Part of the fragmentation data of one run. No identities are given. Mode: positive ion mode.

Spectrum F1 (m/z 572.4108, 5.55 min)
103.0803 <18>
117.0960 <7>
131.0749 <100>
132.0778 <6>
175.1384 <5>
189.1161 <9>
247.1598 <2>
471.2808 <3>
489.2910 <3>
492.3297 <2>
505.3364 <67>

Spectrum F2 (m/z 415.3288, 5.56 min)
85.0350 <25>
105.0752 <16>
107.0908 <20>
109.1052 <22>
119.0892 <22>
121.1065 <24>
131.0901 <16>
133.1046 <27>
135.1212 <27>
145.1054 <32>
147.1223 <32>
157.1050 <20>
159.1202 <45>
161.1365 <20>
173.1372 <22>
185.1354 <22>
199.1531 <24>
201.1680 <14>
213.1646 <32>
215.1812 <15>
216.1086 <24>
227.1818 <34>
253.1976 <20>
255.2125 <23>
395.2975 <18>
397.3124 <100>
398.3127 <22>
413.3086 <32>

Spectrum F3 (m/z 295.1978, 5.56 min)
81.0754 <2>
95.0901 <3>
105.0735 <3>
107.0908 <3>
114.0490 <2>
123.0490 <100>
124.0524 <5>
133.0224 <2>
133.0586 <4>
134.0644 <6>
137.0650 <8>
149.0638 <4>
153.0741 <4>
154.0807 <9>
163.0807 <7>
174.0959 <12>
177.0956 <3>
191.0621 <4>
203.1167 <13>
231.0936 <2>
232.1373 <4>
249.1066 <3>
249.1906 <4>
261.1583 <3>
277.1798 <4>

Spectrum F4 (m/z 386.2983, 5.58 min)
81.0756 <24>
83.0913 <21>
85.0338 <21>
95.0916 <100>
96.0945 <12>
97.1065 <10>
107.0901 <9>
109.1062 <95>
110.1089 <8>
119.0913 <11>
123.1217 <21>
135.1205 <10>
144.1068 <34>
147.1221 <9>
159.1204 <9>
161.1366 <9>
165.1683 <47>
166.1702 <9>
173.0998 <7>
183.1218 <8>
183.1779 <53>
229.1107 <31>
230.1172 <17>
231.1244 <8>
350.3109 <8>
353.2492 <11>
367.2702 <8>
369.2437 <9>

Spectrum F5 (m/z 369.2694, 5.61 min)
81.0743 <19>
93.0762 <22>
95.0880 <28>
105.0775 <31>
109.1079 <20>
119.0909 <21>
121.1064 <32>
131.0933 <28>
133.1059 <26>
135.1221 <21>
145.1068 <58>
147.1210 <23>
149.1005 <23>
159.1217 <86>
163.0790 <18>
163.1138 <21>
171.1227 <29>
173.1367 <24>
185.1376 <20>
199.1496 <23>
211.1499 <31>
213.1664 <19>
228.0527 <41>
239.1843 <33>
334.3135 <67>
351.3419 <42>
355.2690 <46>
367.2484 <100>

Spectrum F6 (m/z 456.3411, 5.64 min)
85.0342 <28>
93.0756 <3>
95.0917 <3>
107.0910 <3>
109.1062 <3>
121.1063 <10>
133.1051 <5>
135.1219 <10>
137.1009 <2>
144.1067 <10>
145.1076 <2>
147.1214 <4>
149.1377 <5>
159.1209 <3>
161.1382 <4>
173.1363 <2>
175.1533 <3>
177.1307 <2>
231.2136 <3>
241.1996 <4>
249.2257 <3>
259.2101 <5>
277.2195 <25>
278.2215 <6>
351.2546 <6>
361.2413 <7>
379.2510 <9>
456.3347 <100>

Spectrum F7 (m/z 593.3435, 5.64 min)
124.0813 <6>
180.1065 <100>
181.1097 <10>
303.1742 <51>
304.1780 <10>
343.1687 <13>
344.1746 <8>
457.2589 <19>
458.2635 <4>
462.2677 <2>
468.2519 <7>
469.2544 <3>
591.3380 <2>

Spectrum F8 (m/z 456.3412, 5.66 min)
81.0759 <5>
85.0342 <44>
93.0759 <3>
95.0914 <4>
107.0907 <4>
109.1059 <4>
121.1063 <13>
133.1059 <5>
135.1216 <13>
144.1062 <11>
145.1081 <3>
147.1211 <6>
149.1378 <7>
151.1164 <3>
159.1223 <3>
161.1374 <5>
165.1316 <4>
175.1523 <3>
241.1983 <3>
249.2257 <3>
259.2095 <6>
277.2202 <29>
278.2237 <6>
351.2550 <7>
361.2403 <7>
362.2435 <3>
379.2504 <9>
456.3351 <100>

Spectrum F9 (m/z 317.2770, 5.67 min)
69.0763 <22>
81.0760 <41>
83.0919 <40>
91.0597 <20>
93.0754 <46>
95.0915 <100>
97.1066 <46>
105.0758 <27>
107.0905 <45>
109.1072 <53>
111.1227 <24>
119.0906 <32>
121.1062 <65>
123.1226 <29>
133.1068 <60>
135.1207 <46>
137.0647 <64>
137.1008 <28>
147.1219 <50>
149.1373 <34>
151.1170 <19>
161.1365 <35>
163.1522 <23>
175.1530 <23>
231.1796 <20>
245.2303 <39>
249.1886 <44>
263.2408 <32>

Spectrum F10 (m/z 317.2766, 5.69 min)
69.0758 <24>
79.0607 <16>
81.0758 <58>
83.0922 <41>
93.0763 <34>
95.0903 <100>
97.0690 <16>
97.1065 <45>
105.0749 <30>
107.0903 <50>
109.1059 <47>
119.0910 <31>
121.1058 <45>
123.1213 <32>
133.1064 <58>
135.1214 <55>
137.0648 <58>
137.0991 <20>
147.1217 <53>
149.1365 <47>
151.1163 <29>
161.1372 <30>
175.1528 <25>
203.1817 <16>
213.1682 <16>
245.2315 <25>
249.1887 <56>
263.2373 <26>

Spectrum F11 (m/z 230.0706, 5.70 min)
115.0589 <6>
128.0671 <6>
129.0750 <3>
130.0337 <12>
140.0551 <5>
142.0684 <3>
143.0541 <3>
154.0699 <3>
155.0655 <3>
156.0846 <9>
158.0645 <31>
169.0559 <36>
170.0614 <7>
174.0418 <21>
175.0234 <3>
182.0639 <5>
184.0262 <4>
184.0795 <5>
186.0409 <4>
196.0802 <4>
197.0883 <10>
202.0358 <96>
202.0725 <6>
203.0407 <7>
204.0318 <5>
215.0424 <9>
228.0503 <4>
230.0671 <100>

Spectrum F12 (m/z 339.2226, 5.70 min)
95.0920 <5>
107.0900 <3>
109.1067 <3>
119.0933 <4>
121.1056 <5>
145.1061 <5>
151.0785 <4>
151.1170 <4>
182.0638 <7>
183.1136 <3>
194.0611 <4>
228.0517 <100>
229.0561 <23>
230.0521 <8>
339.2191 <19>

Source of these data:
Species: Mus musculus
MS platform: impact
Latitude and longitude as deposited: 32.84 N, 117.26 W
Extract: 50% methanol
Health: Chagas disease (infected)
Time: day 7 post-infection
Method: LC-MS C18 positive ESI, maXis Impact
Treatment: Trypanosoma cruzi infection (CL+Luc)
Infection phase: post
Material: feces
Keywords: Chagas, fecal, Trypanosoma cruzi
